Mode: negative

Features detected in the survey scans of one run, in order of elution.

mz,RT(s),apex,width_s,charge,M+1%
837.519,813,4.1e0,4,-,-
199.854,814,2.6e1,9,-,-
125.876,814,1.0e1,5,-,-
168.838,815,1.9e1,11,-,-
325.182,815,1.8e1,7,-,-
114.937,815,2.3e1,2,-,-
125.929,815,1.7e1,4,-,-
174.836,815,1.6e1,4,-,-
101.939,815,1.6e1,3,-,-
198.865,815,5.1e0,4,-,-
144.921,816,2.0e1,3,-,-
311.166,816,2.0e1,4,-,-
172.834,816,2.8e1,14,-,-
112.990,816,1.0e1,9,-,-
136.894,817,2.3e1,3,-,-
125.872,817,1.0e1,5,-,-
236.815,817,6.1e0,5,-,-
138.892,818,5.1e0,3,-,-
182.901,818,3.0e0,4,-,-
182.869,818,7.3e0,3,-,-
142.945,818,6.1e0,6,-,-
496.743,818,4.1e0,7,-,-
170.834,819,3.3e1,7,-,-
162.836,819,1.0e1,5,-,-
123.903,819,8.1e0,15,-,-
134.989,819,5.3e0,3,-,-
173.887,819,4.1e0,4,-,-
309.185,819,1.0e1,5,-,-
265.153,819,6.1e0,4,-,-
137.011,820,2.3e1,16,-,-
135.902,820,8.0e0,3,-,-
162.983,821,6.1e0,7,-,-
117.928,821,3.4e1,27,-,-
218.820,821,4.1e0,5,-,-
1185.177,821,3.0e0,4,-,-
113.929,822,8.9e0,9,-,-
738.396,822,1.2e1,5,-,-
637.275,822,8.1e0,4,-,-
354.205,822,7.1e0,4,-,-
655.266,823,5.1e0,3,-,-
